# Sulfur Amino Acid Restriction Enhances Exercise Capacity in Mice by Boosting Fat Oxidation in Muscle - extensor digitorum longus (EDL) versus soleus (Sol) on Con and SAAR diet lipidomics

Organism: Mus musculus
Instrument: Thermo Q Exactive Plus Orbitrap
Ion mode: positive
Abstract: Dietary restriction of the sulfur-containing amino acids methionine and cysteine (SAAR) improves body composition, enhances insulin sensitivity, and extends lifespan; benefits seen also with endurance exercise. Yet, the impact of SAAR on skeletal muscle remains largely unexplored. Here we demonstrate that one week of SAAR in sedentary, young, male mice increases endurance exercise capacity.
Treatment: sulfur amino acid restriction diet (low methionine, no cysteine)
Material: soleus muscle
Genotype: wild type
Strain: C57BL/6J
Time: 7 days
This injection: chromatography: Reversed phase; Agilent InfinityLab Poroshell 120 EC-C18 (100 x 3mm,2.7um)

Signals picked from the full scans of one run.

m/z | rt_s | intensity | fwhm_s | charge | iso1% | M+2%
418.367 | 873 | 8.2e7 | 7 | 1 | 29 | 4
677.333 | 873 | 4.7e7 | 7 | 1 | 32 | 5
701.617 | 873 | 3.0e7 | 11 | 1 | 47 | 13
682.288 | 873 | 2.2e7 | 7 | 1 | 28 | 4
685.623 | 873 | 1.4e7 | 10 | 1 | 47 | 11
720.364 | 873 | 7.1e6 | 7 | 1 | 31 | 7
681.649 | 873 | 5.9e6 | 14 | 1 | 42 | 11
391.283 | 873 | 5.7e6 | 10 | 1 | 27 | 4
338.341 | 873 | 4.4e6 | 8 | 1 | 25 | -
724.526 | 874 | 2.3e7 | 7 | 1 | 48 | 10
794.604 | 874 | 1.6e7 | 7 | 1 | 58 | 14
700.526 | 874 | 7.9e6 | 7 | 1 | 42 | 9
718.537 | 876 | 9.3e6 | 7 | 1 | 48 | 10
748.582 | 876 | 4.7e6 | 6 | 1 | 40 | 11
856.579 | 877 | 1.3e7 | 15 | 1 | 52 | 15
834.601 | 880 | 1.3e9 | 12 | 1 | 53 | 16
718.573 | 880 | 5.6e6 | 12 | 1 | 45 | -
774.542 | 883 | 2.0e7 | 14 | 1 | 49 | 11
786.600 | 884 | 3.0e8 | 12 | 1 | 50 | 13
720.589 | 885 | 5.3e6 | 11 | 1 | 45 | 14
810.600 | 887 | 2.1e8 | 11 | 1 | 51 | 15
750.542 | 887 | 1.8e7 | 10 | 1 | 46 | -
726.542 | 888 | 3.8e6 | 10 | 1 | 50 | 11
860.614 | 890 | 9.9e6 | 10 | 1 | 50 | -
774.600 | 890 | 8.1e6 | 11 | 1 | 46 | 13
752.558 | 890 | 4.7e6 | 7 | 1 | 52 | 15
744.588 | 892 | 4.4e6 | 11 | 1 | 42 | -
814.534 | 892 | 3.3e6 | 21 | - | - | -
837.616 | 894 | 8.1e7 | 12 | - | - | -
839.623 | 894 | 4.4e6 | 12 | 1 | 17 | -
792.553 | 895 | 4.8e8 | 14 | 1 | 51 | 14
746.605 | 895 | 2.1e7 | 11 | 1 | 47 | 12
651.533 | 895 | 3.7e6 | 12 | 1 | 44 | 12
463.331 | 897 | 1.4e7 | 10 | 1 | 30 | 4
607.390 | 897 | 5.5e6 | 10 | 1 | 40 | 9
759.636 | 898 | 3.0e7 | 11 | 1 | 46 | 12
744.553 | 899 | 2.5e7 | 12 | 1 | 47 | 13
768.553 | 901 | 6.1e7 | 11 | 1 | 49 | 13
669.333 | 901 | 1.1e7 | 11 | 1 | 30 | 4
812.614 | 902 | 8.5e7 | 11 | 1 | 51 | 14
762.600 | 903 | 8.9e7 | 10 | 1 | 48 | 13
818.569 | 903 | 4.1e6 | 11 | 1 | 54 | -
537.534 | 905 | 5.2e6 | 11 | 1 | 41 | 8
848.614 | 906 | 4.8e7 | 10 | 1 | 54 | 16
818.604 | 906 | 1.5e7 | 10 | 1 | 53 | -
582.508 | 906 | 4.9e6 | 11 | 1 | 41 | 8
774.316 | 906 | 3.8e6 | 10 | 1 | 31 | 6
702.542 | 908 | 1.9e7 | 10 | 1 | 46 | 5
800.614 | 908 | 1.1e7 | 10 | 1 | 50 | 11
824.615 | 909 | 5.7e6 | 10 | 1 | 53 | 15
563.466 | 910 | 2.3e7 | 10 | 1 | 40 | 7
785.653 | 910 | 8.3e6 | 19 | 1 | 47 | 12
820.620 | 912 | 1.2e7 | 12 | 1 | 53 | -
788.616 | 913 | 3.0e8 | 11 | 1 | 49 | 14
770.569 | 915 | 7.7e6 | 10 | 1 | 49 | 13
728.558 | 916 | 1.4e7 | 17 | 1 | 46 | 11
720.553 | 916 | 3.3e6 | 8 | 1 | 42 | 12
806.567 | 917 | 2.2e7 | 11 | 1 | 51 | 13
811.667 | 919 | 4.8e7 | 11 | 1 | 52 | 14
776.559 | 920 | 1.1e8 | 11 | 1 | 50 | -
794.567 | 920 | 4.8e7 | 11 | 1 | 49 | 13
608.524 | 920 | 1.5e7 | 12 | 1 | 42 | 9
838.630 | 921 | 4.8e7 | 11 | 1 | 52 | 14
773.653 | 921 | 1.3e7 | 10 | 1 | 49 | 12
547.471 | 923 | 1.3e7 | 8 | 1 | 38 | 7
564.498 | 923 | 6.9e6 | 8 | 1 | 37 | 8
831.694 | 923 | 3.5e6 | 10 | 1 | 54 | 16
752.558 | 924 | 1.9e7 | 11 | 1 | 50 | 10
799.667 | 926 | 1.1e7 | 17 | 1 | 48 | 14
391.283 | 926 | 4.9e6 | 39 | - | - | -
814.631 | 927 | 4.4e7 | 11 | 1 | 53 | 15
746.569 | 927 | 1.5e7 | 11 | 1 | 46 | 11
684.202 | 927 | 6.0e6 | 10 | 1 | 64 | 36
862.631 | 928 | 2.7e7 | 11 | 1 | 54 | 18
566.550 | 930 | 1.8e7 | 10 | 1 | 42 | 8
548.540 | 930 | 1.0e7 | 10 | 1 | 41 | 8
627.451 | 930 | 4.7e6 | 8 | 1 | 42 | 8
558.509 | 930 | 3.7e6 | 10 | 1 | 35 | 6
962.764 | 931 | 4.0e6 | 14 | 1 | 62 | 20
983.873 | 931 | 4.0e6 | 40 | 1 | 70 | 24
682.540 | 931 | 4.0e6 | 8 | 1 | 43 | 10
701.618 | 933 | 4.5e7 | 36 | 1 | 48 | -
778.571 | 933 | 3.0e7 | 19 | 1 | 48 | -
685.623 | 933 | 1.5e7 | 37 | 1 | 51 | 12
796.584 | 933 | 1.2e7 | 10 | 1 | 48 | 12
681.649 | 933 | 8.2e6 | 36 | 1 | 47 | 10
338.341 | 933 | 4.5e6 | 21 | - | - | -
788.723 | 933 | 3.9e6 | 11 | 1 | 54 | 14
748.621 | 934 | 6.1e6 | 11 | 1 | 48 | -
634.540 | 935 | 2.3e7 | 7 | 1 | 45 | 9
802.630 | 937 | 7.6e6 | 11 | 1 | 51 | 10
780.585 | 937 | 6.7e6 | 11 | 1 | 52 | 13
772.583 | 937 | 4.7e6 | 11 | 1 | 36 | 9
759.521 | 938 | 1.7e7 | 24 | 1 | 56 | -
584.524 | 938 | 7.4e6 | 11 | 1 | 40 | 7
773.536 | 938 | 6.5e6 | 24 | - | - | -
680.478 | 940 | 2.6e8 | 15 | 1 | 46 | 11
708.510 | 940 | 1.7e7 | 21 | 1 | 47 | 13
745.506 | 940 | 1.2e7 | 22 | 1 | 53 | 14
685.433 | 940 | 9.8e6 | 18 | 1 | 38 | 10
752.538 | 940 | 8.6e6 | 18 | 1 | 50 | 15
820.583 | 940 | 8.3e6 | 10 | 1 | 51 | 8
663.454 | 941 | 1.6e9 | 15 | 1 | 46 | 11
327.077 | 941 | 1.1e8 | 12 | 1 | 20 | 2
736.542 | 941 | 8.3e7 | 19 | 1 | 50 | 12
780.567 | 941 | 5.6e7 | 17 | 1 | 53 | 16
762.557 | 941 | 2.4e7 | 22 | 1 | 49 | -
778.588 | 941 | 1.2e7 | 11 | 1 | 46 | -
663.997 | 941 | 3.6e6 | 12 | 1 | 45 | 12
750.557 | 942 | 3.8e8 | 18 | 1 | 52 | 14
764.572 | 942 | 2.7e8 | 18 | 1 | 53 | 14
495.265 | 942 | 1.2e8 | 10 | 1 | 34 | 5
439.202 | 942 | 1.1e8 | 10 | 1 | 29 | 4
383.139 | 942 | 9.5e7 | 11 | 1 | 23 | 2
551.328 | 942 | 4.9e7 | 10 | 1 | 33 | 6
607.390 | 942 | 3.5e7 | 11 | 1 | 47 | 9
723.510 | 942 | 2.4e7 | 15 | 1 | 49 | 11
251.046 | 942 | 1.3e7 | 11 | 1 | 12 | -
723.599 | 942 | 1.1e7 | 11 | 1 | 46 | 13
848.666 | 942 | 4.7e6 | 18 | 1 | 57 | 22
787.667 | 944 | 1.6e8 | 11 | 1 | 48 | 12
722.526 | 944 | 4.5e6 | 19 | - | - | -
774.540 | 944 | 3.5e6 | 24 | - | - | -
809.649 | 944 | 3.2e6 | 10 | 1 | 55 | -
721.505 | 945 | 1.5e7 | 19 | 1 | 49 | -
813.683 | 949 | 2.7e8 | 11 | 1 | 52 | 15
800.660 | 949 | 8.5e6 | 10 | 1 | 54 | 16
790.630 | 951 | 6.6e6 | 10 | 1 | 46 | 13
835.664 | 952 | 5.4e6 | 14 | 1 | 54 | 14
730.574 | 953 | 2.2e7 | 10 | 1 | 48 | 10
697.364 | 953 | 1.3e7 | 15 | 1 | 35 | 4
658.541 | 953 | 1.1e7 | 10 | 1 | 50 | 9
565.566 | 955 | 6.5e6 | 13 | 1 | 36 | 10
610.540 | 956 | 6.5e7 | 10 | 1 | 41 | 9
816.646 | 956 | 1.9e7 | 13 | 1 | 51 | 12
615.495 | 956 | 4.5e6 | 10 | 1 | 38 | 9
575.503 | 956 | 4.1e6 | 11 | 1 | 42 | 8
634.540 | 956 | 3.7e6 | 10 | 1 | 43 | -
313.273 | 956 | 3.6e6 | 10 | 1 | 18 | -
780.588 | 958 | 6.7e6 | 10 | 1 | 50 | 26
758.220 | 958 | 4.7e6 | 10 | 1 | 64 | 47
684.555 | 960 | 9.9e6 | 10 | 1 | 47 | 11
784.665 | 962 | 4.0e6 | 10 | 1 | 53 | 14
660.556 | 963 | 6.6e6 | 10 | 1 | 48 | 11
816.701 | 963 | 3.9e6 | 11 | 1 | 26 | -
636.556 | 965 | 6.6e7 | 11 | 1 | 44 | 10
804.589 | 965 | 1.0e7 | 10 | 1 | 56 | 14
641.510 | 965 | 4.5e6 | 11 | 1 | 41 | 9
801.683 | 966 | 8.8e7 | 11 | 1 | 53 | 14
810.680 | 966 | 6.4e6 | 11 | 1 | 54 | 14
650.535 | 966 | 3.9e6 | 15 | 1 | 38 | 10
823.665 | 967 | 3.8e6 | 13 | 1 | 44 | 12
774.600 | 967 | 3.4e6 | 10 | 1 | 49 | 14
814.674 | 970 | 3.6e6 | 10 | 1 | 59 | 14
686.571 | 973 | 3.3e6 | 10 | 1 | 47 | 11
756.733 | 974 | 5.2e6 | 11 | 1 | 52 | 14
586.540 | 976 | 3.4e7 | 10 | 1 | 39 | 8
313.273 | 976 | 8.1e6 | 17 | 1 | 22 | 2
686.654 | 976 | 7.4e6 | 13 | 1 | 47 | 12
967.879 | 976 | 5.9e6 | 13 | 1 | 64 | 23
669.628 | 976 | 5.8e6 | 13 | 1 | 51 | 12
594.581 | 976 | 3.5e6 | 10 | 1 | 47 | 10
655.483 | 977 | 3.9e6 | 8 | 1 | 45 | 12
551.503 | 979 | 8.6e6 | 10 | 1 | 39 | 7
617.510 | 983 | 6.2e6 | 8 | 1 | 44 | 11
339.289 | 983 | 5.9e6 | 18 | 1 | 23 | -
676.550 | 983 | 4.3e6 | 11 | 1 | 44 | 10
612.556 | 984 | 8.6e7 | 8 | 1 | 42 | 9
577.519 | 984 | 7.7e6 | 11 | 1 | 41 | 9
832.239 | 984 | 3.8e6 | 8 | 1 | 80 | 58
595.529 | 984 | 3.3e6 | 8 | 1 | 42 | 12
837.680 | 986 | 6.1e6 | 11 | 1 | 53 | 14
815.699 | 987 | 1.3e8 | 11 | 1 | 53 | 15
626.534 | 987 | 2.2e7 | 11 | 1 | 41 | 10
828.691 | 991 | 2.2e7 | 10 | 1 | 52 | 15
810.681 | 991 | 4.4e6 | 10 | 1 | 56 | 13
646.612 | 993 | 5.9e6 | 10 | 1 | 50 | 9
638.571 | 994 | 5.8e7 | 11 | 1 | 44 | 10
725.396 | 994 | 4.2e7 | 11 | 1 | 36 | 5
850.672 | 994 | 4.0e6 | 11 | 1 | 48 | 15
643.526 | 994 | 3.5e6 | 11 | 1 | 43 | 9
686.571 | 995 | 1.2e7 | 8 | 1 | 47 | 8
593.597 | 995 | 6.7e6 | 11 | 1 | 40 | 8
603.534 | 995 | 3.6e6 | 11 | 1 | 46 | 10
652.550 | 998 | 5.0e7 | 11 | 1 | 44 | 10
702.566 | 998 | 4.7e6 | 10 | 1 | 51 | 11
662.571 | 1000 | 3.3e7 | 10 | 1 | 46 | 9
508.545 | 1001 | 3.5e6 | 10 | 1 | 37 | -
812.696 | 1002 | 1.6e7 | 10 | 1 | 54 | 15
844.678 | 1002 | 4.7e6 | 13 | 1 | 57 | 17
834.678 | 1002 | 4.4e6 | 10 | 1 | 53 | 16
967.879 | 1004 | 1.1e7 | 13 | 1 | 70 | 22
906.258 | 1007 | 4.6e6 | 8 | 1 | 77 | 65
829.715 | 1008 | 6.6e6 | 11 | 1 | 44 | 9
678.566 | 1009 | 5.1e7 | 11 | 1 | 45 | 11
772.728 | 1009 | 5.9e6 | 174 | 1 | 54 | -
748.644 | 1009 | 4.8e6 | 10 | 1 | 52 | 14
685.208 | 1009 | 4.0e6 | 10 | 1 | 36 | 60
664.587 | 1012 | 4.5e6 | 15 | 1 | 50 | 13
604.602 | 1015 | 6.7e6 | 8 | 1 | 40 | 9
622.613 | 1016 | 1.7e7 | 10 | 1 | 45 | 10
614.571 | 1016 | 1.1e7 | 11 | 1 | 40 | 9
920.754 | 1016 | 3.6e6 | 21 | 1 | 63 | -
648.628 | 1019 | 2.8e7 | 10 | 1 | 47 | 11
628.550 | 1019 | 2.0e7 | 10 | 1 | 42 | 8
630.617 | 1019 | 9.1e6 | 10 | 1 | 43 | 10
579.534 | 1019 | 4.1e6 | 10 | 1 | 37 | -
704.581 | 1022 | 3.6e7 | 10 | 1 | 48 | 12
640.587 | 1025 | 1.1e7 | 10 | 1 | 42 | 9
654.567 | 1027 | 1.4e8 | 10 | 1 | 44 | 10
724.644 | 1027 | 9.2e6 | 10 | 1 | 49 | 11
876.728 | 1027 | 8.6e6 | 17 | 1 | 56 | -
736.644 | 1027 | 5.3e6 | 21 | 1 | 51 | -
692.581 | 1027 | 3.5e6 | 13 | 1 | 49 | 11
728.581 | 1033 | 3.6e6 | 10 | 1 | 52 | -
753.427 | 1034 | 3.6e7 | 13 | 1 | 37 | 5
636.628 | 1034 | 1.3e7 | 10 | 1 | 46 | 10
618.617 | 1034 | 4.1e6 | 10 | 1 | 44 | 8
922.769 | 1037 | 3.4e6 | 20 | - | - | -
680.582 | 1039 | 1.9e8 | 11 | 1 | 46 | 11
750.659 | 1039 | 1.2e7 | 13 | 1 | 52 | 13
872.709 | 1039 | 9.4e6 | 13 | 1 | 53 | 17
708.612 | 1039 | 3.9e6 | 8 | 1 | 50 | -
902.743 | 1040 | 1.3e7 | 17 | 1 | 61 | -
762.659 | 1040 | 7.2e6 | 17 | 1 | 56 | -
764.676 | 1040 | 3.6e6 | 14 | 1 | 55 | -
852.728 | 1043 | 4.5e6 | 14 | 1 | 60 | 17
668.582 | 1044 | 8.0e6 | 10 | 1 | 44 | 11
846.659 | 1044 | 3.6e6 | 11 | 1 | 56 | 24
706.597 | 1047 | 1.1e8 | 10 | 1 | 48 | 12
776.675 | 1047 | 1.1e7 | 10 | 1 | 54 | 14
682.652 | 1047 | 4.6e6 | 112 | - | - | -
788.675 | 1047 | 4.4e6 | 10 | 1 | 54 | -
948.785 | 1047 | 4.2e6 | 17 | 1 | 59 | 19
886.748 | 1047 | 4.1e6 | 21 | 1 | 67 | -
790.691 | 1047 | 3.6e6 | 8 | 1 | 54 | 17
928.759 | 1048 | 2.0e7 | 14 | 1 | 63 | -
878.743 | 1050 | 2.3e7 | 13 | 1 | 61 | -
650.644 | 1051 | 2.2e7 | 8 | 1 | 47 | 11
632.633 | 1053 | 6.8e6 | 8 | 1 | 46 | 10
679.430 | 1054 | 9.4e7 | 8 | 1 | 46 | 10
732.612 | 1054 | 1.8e7 | 10 | 1 | 49 | 11
694.597 | 1054 | 1.5e7 | 10 | 1 | 49 | 10
766.534 | 1054 | 9.5e6 | 10 | 1 | 51 | 10
724.487 | 1054 | 4.0e6 | 8 | 1 | 55 | 11
778.534 | 1055 | 5.2e6 | 10 | 1 | 56 | -
642.602 | 1055 | 4.4e6 | 10 | 1 | 41 | 8
752.519 | 1055 | 3.6e6 | 10 | 1 | 50 | 12
656.582 | 1057 | 7.2e7 | 10 | 1 | 44 | 10
726.659 | 1057 | 8.7e6 | 10 | 1 | 49 | 13
648.607 | 1057 | 5.1e6 | 10 | 1 | 50 | 12
904.759 | 1058 | 4.0e7 | 14 | 1 | 62 | -
720.612 | 1061 | 7.1e6 | 10 | 1 | 47 | 11
682.598 | 1062 | 2.5e8 | 10 | 1 | 47 | 12
752.675 | 1062 | 2.8e7 | 10 | 1 | 53 | 13
838.748 | 1062 | 1.0e7 | 11 | 1 | 57 | -
766.691 | 1062 | 9.9e6 | 10 | 1 | 54 | 14
738.659 | 1062 | 9.3e6 | 13 | 1 | 46 | -
710.628 | 1062 | 5.6e6 | 6 | 1 | 51 | -
764.675 | 1064 | 1.1e7 | 13 | 1 | 50 | -
930.774 | 1067 | 3.8e7 | 13 | 1 | 63 | -
744.591 | 1068 | 1.6e7 | 8 | 1 | 52 | 16
727.565 | 1068 | 3.7e6 | 10 | 1 | 47 | 15
708.613 | 1069 | 1.6e8 | 10 | 1 | 49 | 13
781.458 | 1069 | 2.8e7 | 11 | 1 | 40 | 7
778.691 | 1069 | 1.4e7 | 11 | 1 | 52 | 13
792.706 | 1069 | 5.7e6 | 10 | 1 | 52 | 16
790.690 | 1069 | 5.7e6 | 13 | 1 | 51 | -
880.759 | 1072 | 1.5e7 | 13 | 1 | 58 | -
864.764 | 1072 | 1.5e7 | 26 | 1 | 58 | -
914.779 | 1072 | 6.8e6 | 20 | 1 | 70 | -
670.597 | 1072 | 3.3e6 | 10 | 1 | 46 | 11
910.748 | 1075 | 3.3e6 | 17 | 1 | 57 | -
734.628 | 1076 | 5.7e7 | 10 | 1 | 49 | 13
804.706 | 1076 | 4.4e6 | 10 | 1 | 53 | 13
696.613 | 1078 | 1.1e7 | 10 | 1 | 46 | 11
906.775 | 1079 | 3.9e7 | 13 | 1 | 61 | 21
860.733 | 1079 | 5.4e6 | 22 | 1 | 57 | -
890.780 | 1080 | 1.3e7 | 29 | 1 | 60 | -
836.733 | 1082 | 5.7e6 | 20 | 1 | 59 | -
391.283 | 1082 | 5.4e6 | 215 | 1 | 24 | -
544.508 | 1082 | 4.0e6 | 13 | 1 | 40 | 7
760.644 | 1083 | 8.5e6 | 11 | 1 | 49 | 13
722.628 | 1083 | 7.2e6 | 11 | 1 | 48 | 10
932.790 | 1085 | 3.7e7 | 14 | 1 | 65 | 23
685.620 | 1086 | 3.1e7 | 13 | - | - | -
840.764 | 1086 | 4.4e6 | 13 | 1 | 61 | 20
684.613 | 1087 | 4.2e7 | 11 | - | - | -
754.691 | 1087 | 4.5e6 | 11 | 1 | 57 | 17
862.748 | 1089 | 9.6e6 | 32 | 1 | 61 | -
886.749 | 1089 | 9.1e6 | 18 | 1 | 58 | -
916.795 | 1089 | 8.3e6 | 24 | 1 | 66 | -
866.779 | 1090 | 1.7e7 | 10 | 1 | 61 | 19
710.628 | 1092 | 1.3e8 | 10 | 1 | 48 | 13
780.706 | 1092 | 1.4e7 | 10 | 1 | 54 | 16
794.722 | 1092 | 6.3e6 | 10 | 1 | 54 | 15
786.657 | 1092 | 4.7e6 | 14 | 1 | 48 | 14
766.691 | 1092 | 4.5e6 | 11 | 1 | 52 | -
912.764 | 1093 | 8.2e6 | 18 | 1 | 67 | -
792.706 | 1093 | 6.3e6 | 13 | 1 | 51 | -
800.723 | 1093 | 5.7e6 | 67 | 1 | 59 | -
892.795 | 1094 | 1.3e7 | 18 | 1 | 60 | -
909.793 | 1094 | 4.1e6 | 14 | 1 | 30 | 7
647.459 | 1096 | 4.9e8 | 10 | 1 | 46 | 11
699.547 | 1096 | 6.7e6 | 10 | 1 | 45 | 11
736.644 | 1097 | 7.1e7 | 10 | 1 | 51 | 13
806.722 | 1097 | 5.9e6 | 10 | 1 | 51 | 16
918.811 | 1100 | 5.5e6 | 25 | 1 | 58 | -
809.489 | 1101 | 1.9e7 | 13 | 1 | 42 | 7
935.809 | 1103 | 3.8e6 | 17 | 1 | 34 | -
762.660 | 1104 | 3.7e7 | 13 | 1 | 51 | 14
888.764 | 1107 | 1.2e7 | 24 | 1 | 65 | -
338.341 | 1107 | 7.9e6 | 190 | 1 | 23 | 3
788.676 | 1111 | 3.8e7 | 10 | 1 | 55 | 16
828.649 | 1111 | 9.2e6 | 8 | 1 | 60 | 19
750.660 | 1111 | 5.1e6 | 13 | 1 | 51 | 15
712.644 | 1113 | 1.3e7 | 10 | 1 | 48 | 12
914.779 | 1113 | 1.0e7 | 20 | 1 | 62 | -
776.675 | 1114 | 5.2e6 | 14 | 1 | 54 | 13
894.811 | 1114 | 4.6e6 | 11 | 1 | 66 | 21
738.659 | 1115 | 4.2e7 | 13 | 1 | 53 | 13
817.607 | 1117 | 1.4e7 | 11 | 1 | 59 | 17
840.684 | 1117 | 1.0e7 | 11 | 1 | 61 | 21
812.655 | 1118 | 6.3e8 | 10 | 1 | 60 | 19
795.628 | 1118 | 9.0e7 | 10 | 1 | 59 | 18
882.732 | 1118 | 4.9e7 | 10 | 1 | 67 | 22
868.716 | 1118 | 1.6e7 | 10 | 1 | 63 | 20
896.747 | 1118 | 1.4e7 | 10 | 1 | 65 | 25
894.732 | 1118 | 1.0e7 | 10 | 1 | 74 | -
877.680 | 1118 | 5.8e6 | 11 | 1 | 60 | 21
641.478 | 1118 | 3.8e6 | 18 | 1 | 44 | 9
802.692 | 1120 | 5.1e6 | 17 | 1 | 57 | -
764.675 | 1124 | 1.1e8 | 11 | 1 | 53 | 15
814.686 | 1124 | 1.5e7 | 18 | 1 | 64 | -
834.752 | 1124 | 6.7e6 | 11 | 1 | 56 | 16
828.705 | 1125 | 7.6e6 | 13 | 1 | 57 | -
727.578 | 1125 | 7.1e6 | 8 | 1 | 48 | 12
846.753 | 1126 | 5.2e6 | 13 | 1 | 54 | -
790.691 | 1128 | 1.9e8 | 10 | 1 | 55 | 16
837.520 | 1128 | 1.2e7 | 11 | 1 | 42 | 8
860.769 | 1128 | 1.0e7 | 11 | 1 | 59 | 18
864.706 | 1128 | 7.8e6 | 11 | 1 | 58 | -
840.705 | 1129 | 2.4e7 | 17 | 1 | 62 | -
752.675 | 1129 | 4.5e6 | 11 | 1 | 51 | 13
872.768 | 1131 | 5.8e6 | 15 | 1 | 62 | -
854.721 | 1132 | 9.5e6 | 11 | 1 | 60 | 19
655.493 | 1132 | 4.6e6 | 17 | 1 | 48 | 12
778.691 | 1133 | 1.2e7 | 11 | 1 | 55 | 14
816.707 | 1135 | 2.4e8 | 10 | 1 | 57 | 17
898.784 | 1135 | 7.5e6 | 14 | 1 | 62 | -
774.707 | 1135 | 4.4e6 | 173 | 1 | 48 | -
866.721 | 1136 | 3.2e7 | 20 | 1 | 59 | -
886.784 | 1136 | 1.2e7 | 11 | 1 | 60 | -
890.722 | 1136 | 5.0e6 | 15 | 1 | 60 | -
920.753 | 1136 | 3.6e6 | 14 | 1 | 63 | -
804.706 | 1138 | 2.4e7 | 11 | 1 | 56 | 15
740.675 | 1138 | 2.4e7 | 8 | 1 | 50 | 12
822.753 | 1140 | 4.2e6 | 10 | 1 | 55 | -
842.721 | 1142 | 2.5e8 | 10 | 1 | 58 | 19
766.691 | 1142 | 1.6e8 | 8 | 1 | 53 | 15
836.769 | 1142 | 1.5e7 | 8 | 1 | 58 | 16
912.800 | 1142 | 1.2e7 | 10 | 1 | 64 | -
916.737 | 1142 | 7.5e6 | 10 | 1 | 62 | -
803.742 | 1143 | 4.5e6 | 139 | 1 | 28 | -
830.721 | 1145 | 3.0e7 | 10 | 1 | 61 | 16
848.768 | 1145 | 1.4e7 | 10 | 1 | 57 | -
521.456 | 1145 | 4.9e6 | 13 | 1 | 34 | 5
924.799 | 1145 | 4.8e6 | 17 | 1 | 68 | -
786.744 | 1145 | 3.7e6 | 176 | - | - | -
792.707 | 1146 | 5.0e8 | 10 | 1 | 55 | 16
862.784 | 1146 | 3.9e7 | 10 | 1 | 60 | 18
876.799 | 1146 | 2.0e7 | 10 | 1 | 58 | 20
868.737 | 1149 | 2.2e8 | 10 | 1 | 59 | 20
938.815 | 1149 | 8.2e6 | 10 | 1 | 67 | -
547.471 | 1149 | 7.6e6 | 15 | 1 | 39 | 6
892.737 | 1150 | 4.0e7 | 20 | 1 | 62 | -
874.783 | 1150 | 1.6e7 | 14 | 1 | 62 | -
942.753 | 1150 | 4.3e6 | 11 | 1 | 69 | -
818.723 | 1152 | 7.6e8 | 10 | 1 | 58 | 17
888.800 | 1152 | 6.1e7 | 10 | 1 | 62 | 19
902.815 | 1152 | 3.2e7 | 8 | 1 | 57 | 17
856.737 | 1152 | 1.4e7 | 14 | 1 | 61 | -
780.707 | 1153 | 6.0e6 | 11 | 1 | 46 | 13
894.752 | 1156 | 2.0e8 | 10 | 1 | 62 | 21
573.487 | 1156 | 6.4e6 | 15 | 1 | 35 | 6
964.830 | 1156 | 6.1e6 | 8 | 1 | 64 | 23
844.738 | 1157 | 8.5e8 | 10 | 1 | 59 | 18
914.815 | 1157 | 5.4e7 | 10 | 1 | 65 | 20
918.752 | 1157 | 3.7e7 | 11 | 1 | 67 | -
928.830 | 1157 | 2.8e7 | 10 | 1 | 67 | 21
900.799 | 1157 | 1.7e7 | 14 | 1 | 61 | -
880.715 | 1159 | 2.2e7 | 8 | 1 | 69 | 22
806.722 | 1159 | 2.1e7 | 10 | 1 | 59 | 14
927.818 | 1159 | 8.2e6 | 14 | - | - | -
882.751 | 1160 | 5.7e6 | 11 | 1 | 66 | -
768.706 | 1161 | 2.8e7 | 8 | 1 | 51 | 15
838.785 | 1161 | 3.3e6 | 8 | 1 | 58 | 25
832.738 | 1163 | 3.3e7 | 10 | 1 | 58 | 17
926.815 | 1163 | 1.3e7 | 14 | - | - | -
952.830 | 1163 | 8.6e6 | 13 | 1 | 61 | -
